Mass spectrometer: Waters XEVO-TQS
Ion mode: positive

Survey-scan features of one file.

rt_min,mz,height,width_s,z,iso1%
0.09,113.822,8.9e7,10,-,-
0.09,114.138,8.8e7,9,-,-
0.11,113.949,1.0e8,10,-,-
0.11,113.885,9.9e7,9,-,-
0.11,141.653,9.6e7,9,-,-
0.11,141.906,9.6e7,9,-,-
0.11,141.843,9.5e7,9,-,-
0.11,114.012,9.4e7,9,-,-
0.11,141.717,9.4e7,9,-,-
0.11,141.780,9.3e7,9,-,-
0.11,141.970,9.1e7,9,-,-
0.11,114.075,9.1e7,10,-,-
0.11,141.590,8.9e7,9,-,-
0.11,113.759,8.8e7,9,-,-
0.11,142.033,8.7e7,8,-,-
0.11,141.527,8.6e7,9,-,-
0.54,226.728,1.2e8,3,-,-
0.54,226.918,1.2e8,3,-,-
0.54,226.792,1.0e8,3,-,-
0.54,226.981,1.0e8,3,-,-
0.56,282.834,9.5e7,3,-,-
0.56,282.897,9.2e7,3,-,-
0.56,282.771,8.9e7,3,-,-
0.56,282.707,8.7e7,3,-,-
0.56,283.087,8.6e7,3,-,-
0.56,282.960,8.5e7,3,-,-
0.58,239.063,1.3e8,4,-,-
0.58,239.000,1.3e8,4,-,-
0.58,238.936,1.3e8,4,-,-
0.58,238.873,1.3e8,4,-,-
0.58,238.810,1.3e8,4,-,-
0.58,238.746,1.3e8,4,-,-
0.58,238.683,1.3e8,4,-,-
0.58,238.620,1.3e8,4,-,-
0.58,238.557,1.3e8,4,-,-
0.58,239.253,1.3e8,4,-,-
0.58,239.189,1.3e8,4,-,-
0.58,239.126,1.3e8,4,-,-
0.58,238.493,1.3e8,4,-,-
0.58,260.822,1.3e8,4,-,-
0.58,260.885,1.3e8,4,-,-
0.58,260.695,1.3e8,4,-,-
0.58,261.012,1.3e8,4,-,-
0.58,239.379,1.3e8,3,-,-
0.58,260.948,1.3e8,4,-,-
0.58,260.758,1.2e8,4,-,-
0.58,261.075,1.2e8,4,-,-
0.58,261.138,1.2e8,4,-,-
0.58,260.569,1.2e8,4,-,-
0.58,260.632,1.1e8,4,-,-
0.58,261.201,1.0e8,4,-,-
0.58,260.505,9.3e7,4,-,-
0.58,261.265,8.9e7,4,-,-
0.60,203.072,1.0e8,3,-,-
0.60,202.945,9.8e7,3,-,-
0.60,203.009,9.5e7,3,-,-
0.60,202.882,9.2e7,3,-,-
0.60,202.819,8.9e7,3,-,-
0.60,203.135,8.7e7,3,-,-
0.60,202.756,8.3e7,3,-,-
7.85,304.023,1.0e8,4,-,-
7.85,304.340,9.6e7,4,-,-
8.08,336.915,1.0e8,4,-,-
8.08,337.041,9.9e7,4,-,-
8.08,336.788,9.8e7,4,-,-
8.08,336.852,9.2e7,3,-,-
8.08,336.725,9.0e7,4,-,-
8.08,337.105,8.9e7,3,-,-
8.08,336.662,8.6e7,4,-,-
8.08,336.978,8.4e7,4,-,-
8.37,333.373,1.3e8,7,-,-
8.37,333.436,1.3e8,7,-,-
8.37,333.562,1.3e8,4,-,-
8.37,333.499,1.3e8,5,-,-
8.37,331.602,1.3e8,8,-,-
8.37,331.665,1.3e8,14,-,-
8.37,331.791,1.3e8,22,-,-
8.37,331.855,1.3e8,24,-,-
8.37,331.918,1.3e8,26,-,-
8.37,331.981,1.3e8,26,-,-
8.37,332.044,1.3e8,25,-,-
8.37,332.108,1.3e8,28,-,-
8.37,332.171,1.3e8,31,-,-
8.37,331.728,1.3e8,16,-,-
8.37,333.310,1.3e8,7,-,-
8.37,332.234,1.3e8,28,-,-
8.37,333.057,1.3e8,7,-,-
8.37,333.120,1.3e8,8,-,-
8.37,333.183,1.3e8,7,-,-
8.37,332.993,1.3e8,7,-,-
8.37,333.246,1.3e8,7,-,-
8.37,332.297,1.3e8,26,-,-
8.37,332.361,1.3e8,25,-,-
8.37,332.424,1.3e8,22,-,-
8.37,332.487,1.3e8,15,-,-
8.37,332.550,1.3e8,12,-,-
8.37,332.614,1.3e8,9,-,-
8.37,332.677,1.3e8,8,-,-
8.37,332.740,1.3e8,7,-,-
8.37,332.803,1.3e8,7,-,-
8.37,332.867,1.3e8,7,-,-
8.37,332.930,1.3e8,7,-,-
8.37,333.626,1.2e8,3,-,-
8.85,359.749,1.3e8,4,-,-
8.85,359.812,1.3e8,4,-,-
8.85,359.876,1.3e8,4,-,-
8.85,359.623,9.3e7,3,-,-
8.90,399.092,1.2e8,3,-,-
8.90,399.029,1.2e8,3,-,-
8.90,398.966,1.2e8,3,-,-
8.90,399.156,1.2e8,3,-,-
8.90,399.219,1.1e8,3,-,-
8.90,398.713,1.0e8,3,-,-
8.90,399.282,9.6e7,3,-,-
9.03,90.608,1.0e8,4,-,-
9.03,90.545,9.8e7,4,-,-
9.05,148.927,1.3e8,4,-,-
9.05,148.801,1.2e8,4,-,-
9.05,91.051,1.2e8,3,-,-
9.05,334.828,1.2e8,4,-,-
9.05,334.891,1.2e8,4,-,-
9.05,90.735,1.2e8,4,-,-
9.05,90.988,1.2e8,4,-,-
9.05,91.178,1.2e8,4,-,-
9.05,334.701,1.2e8,4,-,-
9.05,91.114,1.2e8,4,-,-
9.05,90.861,1.1e8,4,-,-
9.05,90.925,1.1e8,4,-,-
9.05,335.081,1.1e8,4,-,-
9.05,90.798,1.1e8,4,-,-
9.05,334.638,1.1e8,4,-,-
9.05,90.672,1.1e8,4,-,-
9.05,335.144,1.1e8,4,-,-
9.05,91.241,1.1e8,3,-,-
9.05,334.575,9.6e7,4,-,-
9.48,896.323,1.3e8,214,-,-
9.50,896.260,1.3e8,215,-,-
9.50,896.197,1.3e8,214,-,-
9.50,896.133,1.3e8,215,-,-
9.50,896.070,1.3e8,215,-,-
9.50,896.386,1.3e8,214,-,-
9.58,896.260,1.3e8,215,-,-
9.58,896.007,1.3e8,213,-,-
9.58,896.323,1.3e8,214,-,-
9.58,896.386,1.3e8,214,-,-
9.61,896.450,1.3e8,213,-,-
9.61,811.122,1.3e8,63,-,-
9.63,811.311,1.3e8,63,-,-
9.63,811.248,1.3e8,63,-,-
9.63,811.185,1.3e8,63,-,-
9.65,897.272,1.3e8,210,-,-
9.65,896.007,1.3e8,213,2,100
9.65,368.605,1.2e8,44,-,-
9.68,897.209,1.3e8,210,-,-
9.68,897.145,1.3e8,210,-,-
9.68,895.944,1.3e8,211,-,-
9.68,896.956,1.3e8,209,-,-
9.68,896.386,1.3e8,214,2,100
9.68,897.082,1.3e8,210,-,-
9.70,897.335,1.3e8,208,-,-
9.72,811.248,1.3e8,63,-,-
9.72,811.185,1.3e8,63,-,-
9.72,811.122,1.3e8,63,-,-
9.74,811.311,1.3e8,63,-,-
9.74,810.995,1.3e8,61,-,-
9.74,810.932,1.3e8,59,-,-
9.76,811.058,1.3e8,62,-,-
9.76,811.375,1.3e8,60,-,-
9.76,600.047,8.8e7,7,-,-
9.76,599.920,8.5e7,5,-,-
9.76,599.857,8.5e7,13,-,-
9.76,600.110,8.5e7,10,-,-
9.76,600.173,8.3e7,8,-,-
9.78,369.364,1.3e8,58,-,-
9.78,368.984,1.3e8,61,-,-
9.78,369.111,1.3e8,61,-,-
9.79,897.398,1.3e8,205,-,-
9.79,897.272,1.3e8,210,-,-
9.79,895.880,1.3e8,208,-,-
9.79,896.956,1.3e8,209,2,100
9.79,896.576,1.3e8,208,-,-
9.79,369.300,1.3e8,60,-,-
9.83,896.639,1.3e8,204,-,-
9.83,811.185,1.3e8,63,2,81
9.83,811.122,1.3e8,63,2,82
9.83,811.058,1.3e8,62,2,91
9.83,810.995,1.3e8,61,2,98
9.83,810.932,1.3e8,59,2,100
9.83,810.869,1.3e8,57,2,100
9.83,810.805,1.3e8,54,2,105
9.85,896.829,1.3e8,204,-,-
9.85,813.146,1.3e8,57,-,-
9.85,813.082,1.3e8,56,-,-
9.85,810.742,1.0e8,46,2,129
9.87,897.525,1.3e8,201,-,-
9.87,896.766,1.3e8,202,-,-
9.88,369.174,1.3e8,61,-,-
9.88,368.794,1.3e8,57,-,-
9.88,368.858,1.3e8,58,-,-
9.88,368.921,1.3e8,60,-,-
9.88,369.111,1.3e8,61,-,-
9.88,369.047,1.3e8,61,-,-
9.88,368.984,1.3e8,61,-,-
9.88,369.237,1.3e8,61,-,-
9.88,369.364,1.3e8,58,-,-
9.88,369.300,1.3e8,60,-,-
9.88,369.427,1.3e8,57,-,-
9.90,879.055,1.3e8,50,-,-
9.90,871.212,1.3e8,192,-,-
9.90,871.148,1.3e8,192,-,-
9.90,871.085,1.3e8,192,-,-
9.90,871.022,1.3e8,192,-,-
9.92,896.703,1.3e8,202,-,-
9.96,369.300,1.3e8,60,-,-
9.96,759.823,1.0e8,46,2,86
9.96,760.203,9.2e7,43,-,-
9.96,760.266,9.1e7,68,-,-
9.98,895.817,1.3e8,200,-,-
9.98,870.136,1.3e8,193,-,-
9.98,870.389,1.3e8,193,2,100
9.98,871.338,1.3e8,191,-,-
9.98,871.275,1.3e8,191,-,-
9.98,871.212,1.3e8,192,-,-
9.98,871.148,1.3e8,192,-,-
9.98,871.085,1.3e8,192,-,-
9.98,871.022,1.3e8,192,-,-
9.99,870.326,1.3e8,193,-,-
9.99,368.731,1.3e8,55,-,-
9.99,368.858,1.3e8,58,-,-
9.99,369.364,1.3e8,58,2,66
9.99,369.490,1.3e8,48,-,-
9.99,369.427,1.3e8,57,-,-
10.01,897.588,1.3e8,192,-,-
10.01,870.263,1.3e8,193,-,-
10.01,369.553,1.3e8,46,-,-
10.01,879.245,1.3e8,51,-,-
10.01,879.182,1.3e8,50,-,-
10.01,879.118,1.3e8,50,-,-
10.01,879.055,1.3e8,50,-,-
10.03,870.200,1.3e8,193,-,-
10.03,879.371,1.3e8,49,-,-
10.03,879.308,1.3e8,50,-,-
10.03,813.588,9.0e7,48,-,-
10.05,897.651,1.3e8,190,-,-
10.05,870.073,1.3e8,193,-,-
10.05,870.010,1.3e8,193,-,-
10.05,869.947,1.3e8,192,2,100
10.05,878.992,1.3e8,48,2,100
10.05,878.929,1.3e8,47,2,100
10.05,853.058,1.0e8,45,2,79
10.05,370.123,9.6e7,35,-,-
10.05,370.249,9.3e7,35,-,-
10.05,852.995,9.3e7,44,1,80
10.05,602.956,8.6e7,38,-,-
10.05,813.652,8.3e7,40,2,95
10.07,870.832,1.3e8,190,-,-
10.07,880.320,1.3e8,43,-,-
10.07,879.624,1.3e8,42,1,65
10.07,600.996,1.3e8,39,-,-
10.07,879.688,1.2e8,38,-,-
10.07,879.751,1.2e8,42,2,115
10.07,369.680,1.1e8,37,-,-
10.07,853.185,1.0e8,42,-,-
10.07,853.248,1.0e8,46,1,65
10.07,520.854,9.7e7,36,-,-
10.07,521.487,9.2e7,36,-,-
10.07,852.932,9.0e7,43,2,103
10.07,599.604,9.0e7,38,-,-
10.07,603.273,8.3e7,33,-,-
10.09,844.140,1.3e8,190,-,-
10.09,368.668,1.3e8,48,-,-
10.09,869.883,1.3e8,189,-,-
10.09,880.067,1.3e8,45,2,73
10.09,879.055,1.3e8,50,-,-
10.09,599.035,1.3e8,38,-,-
10.09,878.865,1.3e8,45,-,-
10.09,599.351,1.3e8,38,-,-
10.09,601.122,1.2e8,42,-,-
10.09,601.375,1.2e8,39,-,-
10.09,759.634,1.1e8,49,2,94
10.09,758.748,1.1e8,46,2,119
10.09,853.121,1.1e8,43,1,72
10.09,495.110,9.5e7,29,-,-
10.09,495.174,9.2e7,31,-,-
10.09,495.237,8.8e7,27,-,-
10.09,827.251,8.5e7,38,-,-
10.10,759.191,1.3e8,104,2,88
10.10,759.064,1.3e8,63,2,91
10.10,758.938,1.3e8,55,2,100
10.10,759.001,1.3e8,51,2,99
10.10,758.875,1.3e8,51,2,100
10.10,758.811,1.3e8,50,2,105
10.10,813.399,1.2e8,58,-,-
10.10,549.255,1.1e8,35,-,-
10.10,549.192,1.1e8,38,-,-
10.10,549.065,1.0e8,35,-,-
10.10,549.002,1.0e8,35,2,79
10.10,548.938,1.0e8,35,-,-
10.10,813.525,1.0e8,51,2,78
10.10,547.231,9.3e7,42,-,-
10.10,548.875,9.3e7,37,2,106
10.10,546.978,8.9e7,36,-,-
10.10,547.167,8.9e7,42,-,-
10.10,520.728,8.8e7,35,-,-
10.10,827.061,8.8e7,36,-,-
10.10,548.812,8.7e7,37,-,-
10.10,547.294,8.6e7,32,-,-
10.10,494.984,8.6e7,33,-,-
10.10,495.047,8.5e7,31,-,-
10.10,547.357,8.4e7,32,-,-
10.10,494.921,8.3e7,27,-,-
10.12,869.947,1.3e8,192,-,-
10.12,878.992,1.3e8,48,-,-
10.12,521.107,1.2e8,35,-,-
10.12,521.171,1.2e8,37,-,-
10.12,521.234,1.2e8,35,-,-
10.12,520.917,1.1e8,37,2,89
10.12,521.360,1.1e8,36,-,-
10.12,521.297,1.1e8,37,-,-
10.12,549.128,1.0e8,34,-,-
10.12,549.318,1.0e8,34,-,-
10.12,520.791,9.5e7,37,-,-
10.12,547.104,9.3e7,35,-,-
10.14,872.161,1.3e8,187,-,-
10.14,574.872,1.3e8,34,2,98
10.14,574.935,1.3e8,37,2,94
10.14,575.062,1.3e8,40,2,70
10.14,575.125,1.3e8,42,2,67
10.14,759.128,1.3e8,103,-,-
10.14,574.809,1.3e8,25,2,103
10.14,369.617,1.3e8,45,-,-
10.14,577.276,1.3e8,36,-,-
10.14,521.044,1.3e8,36,2,59
10.14,577.023,1.2e8,36,2,75
10.14,577.086,1.2e8,36,2,58
10.14,574.746,1.2e8,35,2,114
10.14,576.896,1.2e8,37,2,91
10.14,369.743,9.9e7,36,-,-
10.14,370.059,9.4e7,35,-,-
10.14,370.186,9.4e7,35,-,-
10.14,369.996,9.3e7,36,-,-
10.14,369.933,8.9e7,36,-,-
10.14,573.291,8.9e7,23,-,-
10.14,370.376,8.8e7,35,-,-
10.14,573.164,8.8e7,36,-,-
10.14,853.501,8.3e7,39,-,-
10.16,844.203,1.3e8,192,-,-
10.16,844.013,1.3e8,111,-,-
10.16,870.516,1.3e8,188,-,-
10.16,846.100,1.3e8,190,-,-
10.16,846.037,1.3e8,189,-,-
10.16,844.266,1.3e8,192,-,-
10.16,844.329,1.3e8,189,-,-
10.16,574.999,1.3e8,38,2,85
10.16,575.188,1.3e8,38,2,58
10.16,598.971,1.3e8,38,2,80
10.16,601.059,1.3e8,39,2,70
10.16,601.249,1.2e8,39,-,-
10.16,601.185,1.2e8,39,-,-
10.16,577.213,1.2e8,37,-,-
10.16,600.932,1.2e8,39,2,90
10.16,577.149,1.2e8,32,-,-
10.16,600.869,1.2e8,39,-,-
10.16,576.959,1.1e8,38,2,92
10.16,600.806,1.1e8,38,2,112
10.16,576.833,1.1e8,36,2,105
10.16,598.782,1.1e8,39,-,-
10.16,600.743,1.0e8,44,-,-
10.16,576.770,9.4e7,38,-,-
10.16,370.312,9.2e7,37,-,-
10.16,574.682,9.1e7,34,-,-
10.16,601.502,9.0e7,38,-,-
10.16,369.806,9.0e7,36,-,-
10.16,573.038,8.9e7,35,-,-
10.16,573.101,8.8e7,26,-,-
10.18,846.353,1.3e8,189,-,-
10.18,879.498,1.3e8,47,1,81
10.18,846.227,1.3e8,190,-,-
10.18,846.290,1.3e8,190,-,-
10.18,599.161,1.3e8,38,2,61
10.18,599.288,1.3e8,38,-,-
10.18,598.908,1.3e8,38,2,90
10.18,818.206,1.1e8,79,-,-
10.18,599.541,9.9e7,38,-,-
10.18,598.719,9.7e7,37,-,-
10.18,600.679,8.3e7,46,-,-
10.19,897.651,1.3e8,190,2,100
10.19,898.031,1.3e8,187,-,-
10.19,897.715,1.3e8,187,2,100
10.19,898.094,1.3e8,184,-,-
10.19,869.883,1.3e8,189,-,-
10.19,880.194,1.3e8,44,2,58
10.19,880.130,1.3e8,44,1,62
10.19,879.561,1.3e8,44,-,-
10.19,871.528,1.3e8,184,2,100
10.19,872.287,1.3e8,185,-,-
10.19,872.224,1.3e8,187,-,-
10.19,599.098,1.3e8,38,-,-
10.19,599.224,1.3e8,37,-,-
10.19,879.877,1.3e8,42,2,101
